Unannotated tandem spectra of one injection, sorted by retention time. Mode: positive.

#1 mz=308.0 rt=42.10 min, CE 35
strong (>30%): 279.7 289.7
medium (5-30%): 248.8 250.0 261.3 285.8
weak (<5%): 136.9

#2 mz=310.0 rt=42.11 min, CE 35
strong (>30%): 281.8 289.2 303.1
medium (5-30%): 207.9 231.8 263.9 268.7 274.9

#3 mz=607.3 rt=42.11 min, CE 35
strong (>30%): 606.9

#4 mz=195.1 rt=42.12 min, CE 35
strong (>30%): 194.6

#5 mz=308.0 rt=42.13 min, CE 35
strong (>30%): 255.9 272.8 280.0 284.8 305.8
medium (5-30%): 272.1 279.0 281.9

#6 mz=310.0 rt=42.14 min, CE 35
strong (>30%): 289.2 291.7
medium (5-30%): 178.9 185.8 265.2 267.3 268.9 282.8 300.8

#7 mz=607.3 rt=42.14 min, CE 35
strong (>30%): 606.9

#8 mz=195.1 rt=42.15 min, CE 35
strong (>30%): 194.6

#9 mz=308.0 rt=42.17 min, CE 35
strong (>30%): 263.8 265.8 290.0
medium (5-30%): 258.7 271.2 289.3 291.3

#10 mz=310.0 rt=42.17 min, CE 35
strong (>30%): 252.0 267.8 292.7 301.9
medium (5-30%): 235.9 247.9 249.8 263.7 281.9 282.7

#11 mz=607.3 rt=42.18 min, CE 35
strong (>30%): 606.9

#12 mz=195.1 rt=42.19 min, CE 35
strong (>30%): 194.6

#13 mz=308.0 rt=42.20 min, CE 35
strong (>30%): 152.0 263.2 271.8 279.7

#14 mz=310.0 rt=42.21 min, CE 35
strong (>30%): 291.9 292.7
medium (5-30%): 251.8 274.8 282.8 291.1

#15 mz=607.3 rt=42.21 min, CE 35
strong (>30%): 606.9

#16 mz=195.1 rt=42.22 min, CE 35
strong (>30%): 194.6

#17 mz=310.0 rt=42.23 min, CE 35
strong (>30%): 291.7 292.8
medium (5-30%): 168.9 221.8 229.9 282.8 307.2

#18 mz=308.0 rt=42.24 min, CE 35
strong (>30%): 272.7 279.7 290.1 290.8 298.2
medium (5-30%): 271.8 281.0 284.8

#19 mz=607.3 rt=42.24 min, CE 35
strong (>30%): 606.9

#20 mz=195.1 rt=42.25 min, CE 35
strong (>30%): 152.8

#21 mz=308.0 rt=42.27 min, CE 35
strong (>30%): 156.9 266.8

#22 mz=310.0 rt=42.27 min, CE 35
strong (>30%): 291.8 300.7
medium (5-30%): 219.8 267.0 267.9 268.8 274.0 281.9 282.8

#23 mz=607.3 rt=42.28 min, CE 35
strong (>30%): 606.9

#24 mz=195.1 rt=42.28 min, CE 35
strong (>30%): 194.6

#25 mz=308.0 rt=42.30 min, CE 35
strong (>30%): 307.6
weak (<5%): 266.7 271.7 272.7 279.7 286.9

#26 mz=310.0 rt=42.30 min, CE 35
strong (>30%): 281.7 291.1 291.7 292.8
medium (5-30%): 248.0 251.8 283.8 289.7
weak (<5%): 307.0

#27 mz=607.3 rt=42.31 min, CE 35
strong (>30%): 606.9

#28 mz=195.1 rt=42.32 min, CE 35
strong (>30%): 194.6

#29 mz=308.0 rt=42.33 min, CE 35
strong (>30%): 307.6
weak (<5%): 183.0 265.9 266.7 272.3 280.8 287.3 290.8

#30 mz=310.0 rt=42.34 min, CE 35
strong (>30%): 263.7 295.3
medium (5-30%): 228.9 249.9 273.7 288.3 293.2

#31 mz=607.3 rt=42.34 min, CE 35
strong (>30%): 606.9

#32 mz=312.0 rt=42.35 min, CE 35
strong (>30%): 293.4 294.1 294.8
medium (5-30%): 155.8 253.1 255.9

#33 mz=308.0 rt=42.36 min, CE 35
strong (>30%): 140.9 211.9 234.9 265.7 296.0
medium (5-30%): 279.9

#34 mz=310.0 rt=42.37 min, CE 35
strong (>30%): 289.7 292.8
medium (5-30%): 186.0 217.9

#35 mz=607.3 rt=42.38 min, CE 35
strong (>30%): 606.9

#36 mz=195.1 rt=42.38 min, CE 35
strong (>30%): 194.7

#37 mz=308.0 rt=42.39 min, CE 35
strong (>30%): 249.8 272.3 289.9 290.7
medium (5-30%): 150.9 186.9 234.0 270.8 272.9

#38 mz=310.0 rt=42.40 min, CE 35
strong (>30%): 291.8 292.8
medium (5-30%): 151.9 233.9 251.9 255.0 263.7 274.9 283.0 289.9

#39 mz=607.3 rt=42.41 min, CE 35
strong (>30%): 606.9

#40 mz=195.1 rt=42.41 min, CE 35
strong (>30%): 192.1

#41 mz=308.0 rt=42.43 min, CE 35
strong (>30%): 289.7
medium (5-30%): 279.8 280.8 290.9
weak (<5%): 193.9 271.9

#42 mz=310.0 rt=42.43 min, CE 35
strong (>30%): 263.8 291.7 292.7
medium (5-30%): 192.8 281.8 283.8 290.9

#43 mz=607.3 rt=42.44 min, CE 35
strong (>30%): 606.9

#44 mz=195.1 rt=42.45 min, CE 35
strong (>30%): 194.6

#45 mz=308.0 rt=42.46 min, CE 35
strong (>30%): 289.7 290.7
weak (<5%): 193.2 251.7 266.7 280.3

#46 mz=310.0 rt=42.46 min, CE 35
strong (>30%): 267.8 289.3 291.8 292.7
medium (5-30%): 178.9 251.8 268.8 275.0 281.9 290.1

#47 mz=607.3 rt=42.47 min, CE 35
strong (>30%): 606.9

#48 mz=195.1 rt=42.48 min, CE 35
strong (>30%): 176.9 183.2

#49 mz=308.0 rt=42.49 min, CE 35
strong (>30%): 307.6
weak (<5%): 238.1 266.7 272.2 279.7 287.2 287.9 290.0 290.9

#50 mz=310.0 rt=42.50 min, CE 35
strong (>30%): 291.7
medium (5-30%): 109.9 247.9 251.0 263.3
weak (<5%): 292.8

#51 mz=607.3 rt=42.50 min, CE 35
strong (>30%): 606.9

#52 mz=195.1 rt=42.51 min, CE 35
strong (>30%): 134.8

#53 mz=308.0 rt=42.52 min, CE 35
strong (>30%): 175.1 244.8 247.8 266.9
medium (5-30%): 272.0

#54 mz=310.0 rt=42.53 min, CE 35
strong (>30%): 274.7 291.9 292.8
medium (5-30%): 136.1 251.7 264.7 268.8 273.3 281.8 288.8

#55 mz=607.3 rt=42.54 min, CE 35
strong (>30%): 606.9

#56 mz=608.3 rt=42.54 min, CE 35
strong (>30%): 608.2
weak (<5%): 396.8

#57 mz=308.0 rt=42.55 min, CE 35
strong (>30%): 307.6
weak (<5%): 255.0 268.2 287.3 290.7

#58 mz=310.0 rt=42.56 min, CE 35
strong (>30%): 291.7 292.8 295.1
medium (5-30%): 250.8

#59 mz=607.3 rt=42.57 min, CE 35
strong (>30%): 606.9

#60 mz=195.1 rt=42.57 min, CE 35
strong (>30%): 194.6

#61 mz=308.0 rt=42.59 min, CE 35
strong (>30%): 258.1 279.7 280.8 287.8 290.8 305.8
medium (5-30%): 125.9 243.8 262.2

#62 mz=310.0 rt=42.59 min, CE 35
strong (>30%): 291.8 292.8
medium (5-30%): 121.9 183.8 249.1 249.9 251.7 263.8 274.1 283.8

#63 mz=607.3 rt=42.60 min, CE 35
strong (>30%): 607.0

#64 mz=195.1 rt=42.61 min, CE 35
strong (>30%): 176.9

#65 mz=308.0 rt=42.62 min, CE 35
strong (>30%): 122.8 248.0 277.2

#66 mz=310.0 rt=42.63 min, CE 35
strong (>30%): 291.9
medium (5-30%): 249.8 266.0 268.8 274.9 281.8 284.0 290.0 291.1 292.8

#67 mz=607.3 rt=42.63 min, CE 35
strong (>30%): 606.9

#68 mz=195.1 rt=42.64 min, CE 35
strong (>30%): 194.6

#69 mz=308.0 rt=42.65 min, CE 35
strong (>30%): 158.9 235.0 279.7 280.9 287.0 289.9 290.8
medium (5-30%): 179.0 270.9 291.9

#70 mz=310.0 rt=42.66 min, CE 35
strong (>30%): 291.8 292.7
medium (5-30%): 288.8
weak (<5%): 168.2 199.8

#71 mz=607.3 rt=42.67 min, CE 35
strong (>30%): 606.9

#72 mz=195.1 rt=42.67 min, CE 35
strong (>30%): 120.9

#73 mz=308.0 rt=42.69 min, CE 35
strong (>30%): 272.7 289.7 290.7
medium (5-30%): 264.1

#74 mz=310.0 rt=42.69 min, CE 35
strong (>30%): 169.9 231.9 263.8
medium (5-30%): 170.8

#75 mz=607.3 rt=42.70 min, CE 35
strong (>30%): 606.9

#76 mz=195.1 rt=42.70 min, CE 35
strong (>30%): 194.6

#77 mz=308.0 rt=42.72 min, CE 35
strong (>30%): 150.8 272.0 272.8 280.3 286.8

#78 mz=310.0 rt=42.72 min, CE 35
strong (>30%): 291.9
medium (5-30%): 250.8 282.9 291.1 292.8 298.2

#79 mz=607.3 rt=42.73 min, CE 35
strong (>30%): 606.9

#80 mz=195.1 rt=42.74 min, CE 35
strong (>30%): 137.0

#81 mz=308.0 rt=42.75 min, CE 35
strong (>30%): 265.9 289.7
medium (5-30%): 261.8
weak (<5%): 140.8 279.8

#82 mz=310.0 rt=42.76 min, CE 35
strong (>30%): 291.1 292.0
medium (5-30%): 249.9 250.9 251.8 281.8

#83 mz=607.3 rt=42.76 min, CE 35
strong (>30%): 606.9

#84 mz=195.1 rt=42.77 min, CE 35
strong (>30%): 194.6

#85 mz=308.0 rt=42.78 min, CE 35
strong (>30%): 254.9 271.7 279.8 287.1 290.7
medium (5-30%): 118.9 223.0 266.8 289.7

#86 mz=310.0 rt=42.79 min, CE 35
strong (>30%): 154.1 281.9 291.9
medium (5-30%): 98.9 250.3 252.0 273.9 289.1 293.0 307.0

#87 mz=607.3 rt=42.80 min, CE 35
strong (>30%): 606.8

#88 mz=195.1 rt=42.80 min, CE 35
strong (>30%): 177.8

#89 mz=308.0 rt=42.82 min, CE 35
strong (>30%): 131.9 193.1 272.1 289.9 293.1
medium (5-30%): 279.9

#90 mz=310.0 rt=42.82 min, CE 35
strong (>30%): 251.9 291.8 292.8
medium (5-30%): 250.0 250.8 268.9

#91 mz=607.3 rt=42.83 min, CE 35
strong (>30%): 606.9

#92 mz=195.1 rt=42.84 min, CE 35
strong (>30%): 194.6

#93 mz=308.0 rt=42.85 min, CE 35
strong (>30%): 287.2 290.7 298.8
medium (5-30%): 281.7

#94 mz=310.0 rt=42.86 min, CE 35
strong (>30%): 267.9 291.8 292.7
medium (5-30%): 249.8 281.8 296.1
weak (<5%): 283.7

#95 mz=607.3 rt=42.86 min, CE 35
strong (>30%): 606.9

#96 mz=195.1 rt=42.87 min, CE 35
strong (>30%): 194.6

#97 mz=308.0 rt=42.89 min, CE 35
strong (>30%): 290.1 290.9
medium (5-30%): 289.1

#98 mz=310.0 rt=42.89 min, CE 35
strong (>30%): 291.8 292.8
medium (5-30%): 251.9 263.8 281.8 283.9 301.0

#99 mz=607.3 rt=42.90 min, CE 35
strong (>30%): 606.9

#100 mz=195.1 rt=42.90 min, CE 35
strong (>30%): 134.9 176.8

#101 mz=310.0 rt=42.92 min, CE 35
strong (>30%): 249.2 281.8 291.3
medium (5-30%): 268.9

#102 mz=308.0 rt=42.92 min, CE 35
strong (>30%): 290.3
medium (5-30%): 266.8 279.9 288.9
weak (<5%): 160.9 262.8 279.3 290.9

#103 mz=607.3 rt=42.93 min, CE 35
strong (>30%): 606.9

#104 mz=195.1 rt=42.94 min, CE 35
strong (>30%): 176.8

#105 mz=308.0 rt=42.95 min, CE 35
strong (>30%): 289.8 290.7
medium (5-30%): 243.9
weak (<5%): 263.0

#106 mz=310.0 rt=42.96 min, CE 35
strong (>30%): 287.3 291.7 298.3
medium (5-30%): 167.9 183.9 269.2 290.8 292.8

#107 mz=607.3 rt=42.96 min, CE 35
strong (>30%): 606.9

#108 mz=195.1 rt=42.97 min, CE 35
strong (>30%): 177.0

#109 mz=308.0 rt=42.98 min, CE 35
strong (>30%): 265.8 290.0 294.8
medium (5-30%): 198.9 248.8 270.3 290.8

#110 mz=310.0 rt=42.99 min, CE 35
strong (>30%): 267.9 292.0
medium (5-30%): 263.7 293.0
weak (<5%): 282.1 282.7

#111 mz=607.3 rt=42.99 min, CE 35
strong (>30%): 606.9

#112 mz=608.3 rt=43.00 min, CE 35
strong (>30%): 608.2
weak (<5%): 396.9 577.1

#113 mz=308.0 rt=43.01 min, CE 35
strong (>30%): 226.9 244.8 261.3 266.8 279.7
medium (5-30%): 211.9

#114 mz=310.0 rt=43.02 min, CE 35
strong (>30%): 268.2 288.8
medium (5-30%): 263.9 281.7
weak (<5%): 268.8

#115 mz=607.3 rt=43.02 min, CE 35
strong (>30%): 606.9

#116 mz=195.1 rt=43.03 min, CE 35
strong (>30%): 194.6

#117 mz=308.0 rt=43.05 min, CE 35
strong (>30%): 307.6
weak (<5%): 145.8 180.8 195.0 258.8 279.8 290.8 298.7

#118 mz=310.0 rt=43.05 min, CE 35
strong (>30%): 291.8
medium (5-30%): 122.9 273.9 292.9

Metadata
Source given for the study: Solanum lycopersicum
Instrument: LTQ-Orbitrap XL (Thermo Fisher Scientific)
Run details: cultivar: Micro-Tom; tissue: fruit; ecotype: Micro-Tom; organism: Solanum lycopersicum; dev stage: stage 1 fruit
Data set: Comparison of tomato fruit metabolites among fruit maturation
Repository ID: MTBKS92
